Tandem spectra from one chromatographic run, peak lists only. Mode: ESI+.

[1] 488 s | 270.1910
74.050 16
81.069 20
121.104 27
131.090 11
137.098 11
157.098 11
159.076 34
162.046 12
173.099 19
180.106 13
181.095 16
185.122 70
198.134 50
199.137 100
201.095 13
207.123 17
210.126 11
212.139 40
213.150 56
213.166 18
227.164 48
228.171 20
229.094 13
238.129 11
241.182 32
242.150 11
252.182 36
266.083 19

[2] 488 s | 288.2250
70.065 7
88.076 96
89.079 11
95.085 18
106.032 6
106.076 13
106.085 100
106.093 52
109.102 6
121.107 6
137.130 9
151.156 8
158.107 7
161.119 8
164.145 7
174.138 6
188.061 7
188.139 6
190.126 7
192.096 7
216.162 7
226.212 7
227.201 64
228.206 9
246.185 8
259.107 6
270.148 7
270.261 13

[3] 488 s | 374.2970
177.047 5
177.056 7
233.022 13
247.108 3
255.233 100
256.237 21

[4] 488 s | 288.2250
70.067 14
71.089 7
81.071 6
83.091 5
88.076 85
89.080 12
89.083 5
89.095 6
106.086 96
106.093 30
106.099 18
133.099 5
172.116 9
175.143 6
188.148 7
203.173 11
204.178 6
206.025 5
212.118 4
227.204 100
228.202 8
228.211 16
229.079 4
229.188 5
246.190 7
258.221 6
270.240 14
274.063 10

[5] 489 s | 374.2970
177.045 4
203.031 3
205.128 10
213.013 6
228.175 3
232.092 5
233.017 10
233.030 8
250.053 5
252.142 4
255.232 100
256.228 10
256.237 5
257.106 5
267.160 3
276.114 8
282.287 8
292.119 5
309.192 3
314.224 4
333.059 3
345.203 3
357.417 3

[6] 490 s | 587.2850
99.010 21
191.105 24
236.150 27
245.093 20
251.087 20
251.141 40
301.082 23
353.034 21
365.238 20
367.122 25
371.277 43
410.967 29
421.189 21
422.086 23
434.199 22
462.320 24
499.991 22
505.000 22
527.343 25
528.241 34
530.987 27
538.750 23
558.283 100
559.220 21
560.308 27
569.270 21
570.328 31
578.292 22

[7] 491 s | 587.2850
89.060 32
210.149 21
228.095 16
232.911 28
265.108 40
265.124 16
269.927 23
279.128 27
297.143 17
315.192 17
354.149 21
365.993 19
367.278 20
375.104 75
390.688 16
408.156 16
411.010 16
413.141 24
430.276 24
449.103 18
467.258 26
484.785 21
527.395 26
546.007 22
547.239 20
558.308 17
569.402 23
587.279 100

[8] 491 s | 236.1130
81.040 21
95.088 10
104.963 15
107.092 21
109.099 13
111.016 13
114.095 11
133.019 10
152.041 23
158.060 9
160.123 10
163.116 17
166.127 9
166.172 13
190.032 10
194.093 13
195.101 9
206.100 14
207.097 18
207.108 20
208.111 29
220.099 10
221.118 100
221.128 67
222.124 33
222.139 12
234.183 11
236.113 21

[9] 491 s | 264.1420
77.040 13
93.074 14
105.074 10
121.035 8
121.062 7
148.115 12
149.019 8
154.068 16
161.104 15
161.126 12
165.036 13
171.112 8
180.091 8
204.094 28
207.103 8
221.121 29
222.128 19
234.093 8
234.128 13
235.141 100
236.144 15
246.127 9
248.143 59
249.051 11
249.142 12
249.154 35
250.157 15
264.140 19

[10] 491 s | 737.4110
133.088 2
171.105 2
253.120 2
283.180 2
323.165 2
334.156 3
346.208 3
395.340 2
405.137 2
412.157 2
437.302 2
450.221 2
516.193 2
555.303 2
557.859 2
631.138 3
640.343 2
655.313 2
656.147 3
656.958 3
679.490 2
694.412 9
697.034 2
698.437 2
719.938 2
721.178 2
721.426 2
737.421 100

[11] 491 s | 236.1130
81.065 4
92.970 5
95.085 9
97.072 5
97.988 7
105.068 5
109.062 5
112.987 8
116.064 5
121.071 6
130.060 6
136.016 4
139.003 4
150.071 4
164.114 5
172.122 6
173.096 6
191.184 5
192.066 9
197.120 5
206.100 13
207.112 5
208.110 21
209.121 13
220.120 7
221.122 100
222.056 5
222.114 5

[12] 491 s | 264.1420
82.075 16
93.070 25
110.109 17
115.056 17
117.081 16
131.086 15
142.085 36
145.102 14
149.026 15
162.134 18
197.138 27
199.059 14
205.095 14
207.034 14
215.084 15
222.125 51
222.138 20
223.182 13
227.057 14
231.114 29
234.131 31
235.130 37
235.149 100
236.134 23
236.152 13
249.150 60
249.165 41
250.149 23

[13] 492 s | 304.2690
58.065 5
91.055 100
212.237 65
213.241 9

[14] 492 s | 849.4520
132.966 6
193.051 7
199.094 4
260.913 3
303.193 3
344.188 3
434.109 3
446.217 3
502.211 3
549.082 3
549.691 3
600.224 4
625.141 3
628.279 3
634.403 4
694.347 3
694.367 3
724.643 3
728.638 4
735.726 3
748.418 4
750.849 2
759.077 3
773.059 3
802.255 3
836.711 3
841.357 4
849.448 100

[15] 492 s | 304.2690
91.055 100
212.237 77
213.241 9

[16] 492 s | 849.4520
203.062 24
267.181 24
303.232 28
359.129 24
425.250 24
460.982 39
464.100 24
478.141 28
478.724 30
520.235 24
533.237 29
595.497 29
618.805 24
632.351 40
642.229 29
673.351 28
678.380 43
709.729 28
718.832 24
729.345 31
767.819 25
768.998 100
785.695 30
785.715 30
797.353 42
815.468 36
832.774 30
834.161 30

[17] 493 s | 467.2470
119.087 3
236.131 3
254.134 10
354.189 100
355.190 11

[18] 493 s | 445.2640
72.086 4
112.078 6
130.089 4
186.150 100
187.158 12
214.141 15
214.155 9
232.156 4
279.249 4
284.142 3
293.109 3
294.262 5
318.925 3
358.089 3
399.263 5
399.278 4
400.273 3
419.084 3
445.265 5

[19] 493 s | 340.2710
107.087 100
121.063 52
139.064 46
141.057 42
149.135 67
155.016 50
161.051 44
181.874 60
194.184 56
211.107 63
212.917 44
213.074 79
217.827 81
221.148 46
226.147 75
237.132 52
237.162 48
241.068 46
249.154 58
251.147 71
255.155 90
270.103 44
283.139 44
294.968 44
301.084 48
311.112 44
312.147 48
322.236 44

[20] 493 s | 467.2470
254.137 10
354.190 100
355.194 12

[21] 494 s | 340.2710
99.080 32
109.985 36
119.086 80
127.046 47
139.005 34
150.072 32
155.092 37
159.013 41
159.047 41
159.074 46
185.094 44
199.001 34
199.083 39
212.241 36
237.092 41
237.122 41
238.143 56
254.077 41
258.058 39
262.217 42
282.273 44
287.204 100
294.181 37
295.214 34
295.699 37
312.102 36
312.166 66
340.274 76

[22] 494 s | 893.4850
130.050 4
174.033 2
287.128 2
325.947 2
339.179 2
475.768 3
512.143 2
547.299 4
554.562 2
612.955 2
620.369 2
665.410 5
677.184 3
678.242 2
693.022 3
699.772 2
701.369 2
770.981 2
793.394 2
801.982 3
805.732 2
812.929 4
818.472 3
874.435 2
875.313 3
876.586 2
888.748 2
893.486 100

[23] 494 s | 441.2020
83.091 32
107.093 42
111.018 42
111.043 29
113.018 33
140.075 59
142.132 32
155.116 31
163.076 31
173.997 31
211.981 38
217.101 74
220.016 31
221.107 35
222.126 32
312.890 31
315.089 100
334.048 32
353.731 32
359.209 31
360.652 38
365.220 45
385.157 31
400.190 49
400.256 47
401.180 31
401.278 42
425.093 31

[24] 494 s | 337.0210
91.062 27
92.025 31
107.044 25
109.107 47
135.124 28
159.098 28
160.123 34
177.090 25
179.113 26
192.112 28
196.061 50
207.137 56
207.149 72
219.174 30
220.172 26
221.107 36
221.124 29
227.138 25
237.113 25
237.145 32
245.202 88
246.214 38
247.166 37
251.126 29
256.199 37
277.189 83
291.187 100
296.147 25

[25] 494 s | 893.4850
260.931 63
321.082 61
329.122 74
363.167 70
369.154 57
376.142 67
429.116 65
442.871 52
481.214 72
541.220 74
570.265 100
611.371 50
644.963 57
662.223 74
715.985 59
730.375 78
750.563 98
770.920 50
771.110 52
803.348 70
811.761 63
813.599 57
829.924 63
838.265 72
852.347 57
859.415 80
861.415 59
866.901 61

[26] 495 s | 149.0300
77.039 100
77.048 13
78.039 4
78.045 4
91.057 4
105.035 81

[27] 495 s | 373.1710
73.048 54
119.088 27
149.134 20
155.088 22
191.128 22
193.109 39
197.144 20
210.059 28
219.106 51
227.149 20
231.095 21
232.845 22
238.038 20
247.128 27
258.078 22
259.053 19
259.145 22
260.240 22
261.008 27
266.994 100
267.114 39
268.004 38
282.285 20
297.225 20
332.226 36
333.146 34
337.141 20
356.264 20

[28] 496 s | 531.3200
79.056 44
133.086 39
143.035 55
149.020 36
165.088 38
196.106 34
216.104 33
225.011 38
280.195 34
309.059 33
319.111 33
391.140 47
406.210 42
412.786 53
419.285 47
437.148 47
445.324 47
458.701 36
465.261 63
486.332 77
490.289 38
490.803 89
491.017 38
499.781 53
513.185 39
513.205 50
513.356 34
531.313 100

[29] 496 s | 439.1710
155.085 66
160.992 44
179.114 24
181.035 27
185.082 22
204.071 37
212.066 34
219.209 23
224.092 22
229.019 38
237.051 26
239.152 89
255.197 30
267.165 26
271.137 26
301.212 27
312.174 32
317.108 100
322.226 27
339.160 27
341.110 22
365.036 31
375.095 31
379.178 38
398.154 22
399.074 94
409.125 26
422.337 23

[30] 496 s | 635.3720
147.014 43
177.114 27
187.039 36
199.152 43
230.132 63
317.217 33
333.172 25
338.053 49
372.223 100
400.249 53
405.226 26
439.792 25
440.140 31
461.705 25
471.304 26
486.670 37
487.284 25
549.201 26
561.190 27
564.195 26
574.313 69
577.255 48
584.799 59
591.184 34
592.957 37
615.962 29
617.273 26
620.456 26

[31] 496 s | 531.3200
125.027 48
145.107 52
169.162 71
219.208 32
241.152 79
248.139 33
262.020 27
265.204 44
278.250 33
299.217 31
305.040 27
321.090 38
333.150 26
365.279 26
391.162 34
411.218 25
431.241 26
433.117 40
439.683 26
451.073 100
461.288 29
471.230 47
477.312 26
493.303 38
511.615 33
513.205 37
513.266 30
514.301 46

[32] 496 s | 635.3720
121.106 36
166.090 39
256.196 38
300.153 46
343.138 49
349.137 38
372.237 54
397.177 46
405.094 54
415.133 67
449.076 59
476.167 41
488.286 43
499.970 36
517.132 39
526.327 61
530.269 44
535.309 49
540.317 43
545.027 36
553.318 34
574.290 39
576.083 44
577.281 34
587.189 38
591.172 46
600.355 100
612.950 44

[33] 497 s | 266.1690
79.056 47
83.050 59
91.061 38
93.071 96
95.094 93
98.989 82
106.961 38
133.098 53
137.067 44
161.131 59
161.140 84
179.079 50
181.106 56
182.111 68
189.171 37
191.066 57
207.125 38
208.123 100
209.052 63
217.090 38
222.128 87
223.117 41
236.140 40
237.142 46
251.052 37
251.128 47
264.175 59
266.165 42

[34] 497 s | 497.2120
110.031 9
110.037 28
123.040 5
123.047 11
210.086 100
211.086 5
211.099 8
212.100 8
309.135 17
310.132 4
311.143 15
311.154 4
320.705 5
322.164 5
454.313 3
461.214 4
479.296 5

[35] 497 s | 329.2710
84.079 19
98.095 24
116.983 17
121.101 14
132.083 15
141.116 18
143.049 15
143.089 28
145.011 20
155.121 17
163.114 19
165.036 21
173.093 19
179.104 14
191.106 14
215.056 17
217.176 15
220.132 23
223.012 19
228.182 17
266.148 25
289.150 45
289.164 100
304.130 16
305.768 16
311.155 17
312.262 30
312.280 31

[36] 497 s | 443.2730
109.111 19
140.071 18
142.078 14
147.120 20
191.141 14
194.055 29
203.145 42
219.117 33
239.134 20
245.149 24
254.051 21
259.135 20
273.155 28
285.149 43
291.168 15
297.170 16
302.173 26
311.786 17
317.101 23
319.154 24
327.211 16
362.165 46
362.200 17
362.277 14
398.243 16
398.325 25
409.179 15
443.273 100

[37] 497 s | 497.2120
83.087 4
110.035 23
123.041 6
123.047 8
210.086 100
211.090 12
212.102 3
309.131 17
311.144 9
311.157 6

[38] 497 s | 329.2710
91.059 49
98.094 67
98.100 42
105.072 39
108.095 36
131.091 37
142.096 52
152.086 40
170.154 35
171.109 31
197.098 39
199.065 33
205.088 33
209.172 67
223.116 42
225.170 31
226.163 58
233.103 49
239.160 35
241.242 94
243.174 61
245.213 39
269.159 100
288.100 37
289.177 93
301.134 35
312.263 73
312.275 45

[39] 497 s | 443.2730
109.101 33
117.097 28
121.063 28
142.117 25
185.019 35
203.145 100
209.098 34
231.136 34
231.148 43
241.119 31
255.182 25
259.133 34
260.237 28
263.051 27
263.151 53
269.126 40
319.269 34
320.206 27
345.166 33
355.212 29
361.139 55
362.168 43
362.842 35
364.693 33
387.141 40
401.224 28
403.168 52
426.324 25

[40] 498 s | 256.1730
81.073 25
95.089 13
105.067 9
109.102 11
147.111 11
147.119 7
159.122 8
160.062 7
169.060 6
171.102 100
175.085 7
185.116 10
186.092 20
187.102 9
198.127 13
199.135 10
199.143 9
200.112 6
200.146 11
212.109 6
214.119 9
214.134 7
223.135 8
227.109 33
238.157 51
239.165 8
242.119 7
256.170 11

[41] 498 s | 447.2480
111.040 20
133.090 24
142.105 22
148.017 24
149.026 21
155.087 31
211.112 21
222.138 26
268.099 21
275.100 32
306.061 26
306.108 19
319.225 24
329.226 21
332.219 23
333.143 20
333.270 23
348.233 30
349.124 19
364.665 23
369.221 41
386.168 37
389.182 22
406.254 43
407.264 43
412.385 22
435.323 22
447.249 100

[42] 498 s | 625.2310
161.114 5
205.070 6
243.220 5
260.145 6
279.821 5
281.096 19
283.147 5
291.194 7
291.880 5
343.024 12
344.677 5
367.134 27
367.146 25
368.133 5
397.205 9
453.172 16
454.179 9
486.008 7
507.288 10
539.213 13
546.177 7
548.958 7
554.152 5
563.371 6
590.592 5
604.330 5
608.442 5
625.236 100

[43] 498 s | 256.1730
81.065 9
95.085 30
107.085 12
109.107 10
134.102 10
140.038 21
165.085 9
170.081 9
170.096 17
170.104 36
171.092 9
171.102 43
171.110 50
172.106 28
184.115 11
185.111 22
186.094 26
186.138 12
199.135 36
201.110 9
208.108 17
213.147 13
223.133 14
227.104 100
238.162 85
242.125 21
242.135 13
256.172 56

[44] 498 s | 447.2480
95.085 14
110.094 22
125.027 19
137.032 25
147.120 20
188.140 14
192.031 13
237.063 13
251.117 13
255.268 19
257.240 25
259.132 18
275.243 14
306.139 18
327.147 13
330.214 26
335.160 14
348.294 20
359.886 16
361.108 14
365.135 28
389.168 14
389.232 18
406.230 18
412.213 76
431.259 13
444.385 15
447.248 100

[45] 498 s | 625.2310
140.071 60
193.087 70
225.132 34
245.183 58
246.202 36
263.131 34
279.161 38
280.137 56
282.120 49
329.183 37
367.136 71
367.156 100
375.208 29
398.997 34
401.030 39
420.174 33
455.230 34
477.251 29
497.500 61
498.373 31
507.296 55
513.778 31
540.196 61
545.344 39
554.310 29
561.268 51
572.808 40
584.345 57

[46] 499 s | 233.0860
91.054 9
105.071 15
117.070 6
129.069 10
130.077 6
132.100 6
134.074 45
141.073 9
142.076 15
143.086 6
144.091 11
145.103 30
146.104 5
155.089 5
157.102 11
157.109 6
159.074 17
159.081 46
160.091 8
162.068 100
163.070 14
163.078 34
173.097 68
174.103 23
175.072 11
175.114 7
190.094 7
218.093 10

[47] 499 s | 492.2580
162.938 14
195.104 19
203.157 21
231.131 9
259.127 14
259.136 18
263.174 14
279.114 7
287.130 15
291.158 66
319.147 27
319.161 58
319.781 11
320.160 10
323.187 44
324.660 9
333.128 8
351.180 100
352.188 22
355.210 50
361.265 12
362.226 14
383.208 23
395.240 9
446.735 14
460.101 12
470.211 9
476.147 9

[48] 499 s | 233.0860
91.052 17
105.072 25
115.052 9
119.049 9
129.072 16
130.081 8
131.087 12
133.103 11
134.072 89
135.077 13
141.070 9
142.075 20
143.080 7
145.103 30
157.100 15
158.071 8
159.079 73
160.091 15
162.067 98
163.075 34
173.098 100
174.103 48
175.078 19
190.102 24
201.090 9
201.103 7
217.082 7
218.100 11

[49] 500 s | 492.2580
116.050 9
121.036 7
151.086 7
208.105 11
214.115 6
231.137 9
235.131 10
247.177 12
259.127 13
259.136 11
263.166 13
263.179 15
291.163 55
301.140 8
319.155 80
320.161 18
323.187 43
351.180 100
352.188 9
355.213 14
383.202 9
386.654 7
393.200 11
430.308 7
431.243 9
451.143 11
475.205 12
492.254 11

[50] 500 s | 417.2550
112.121 67
113.078 60
177.064 71
195.101 44
195.109 55
203.107 44
214.131 65
220.000 51
225.150 45
237.116 49
240.063 44
241.163 44
246.104 44
251.133 47
281.113 67
284.139 44
292.223 53
300.169 67
305.055 53
307.163 58
319.672 45
331.047 84
346.270 67
376.159 100
376.205 87
377.196 82
377.209 53
389.226 56

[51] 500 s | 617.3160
125.098 54
133.097 57
147.116 39
149.023 46
149.105 81
258.052 43
278.216 44
305.345 56
320.163 48
333.176 48
337.197 41
381.954 41
414.140 81
414.983 44
422.201 44
439.336 52
456.030 67
466.670 69
477.760 100
502.162 59
516.318 76
536.114 44
577.261 87
577.330 52
586.299 52
599.203 44
600.416 52
609.786 44

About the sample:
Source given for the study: cover crops
Preparation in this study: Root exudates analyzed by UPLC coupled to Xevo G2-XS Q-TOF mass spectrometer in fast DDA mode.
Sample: material: root exudate
Study: CoverCrop RootExudates LCMS/MS DDA
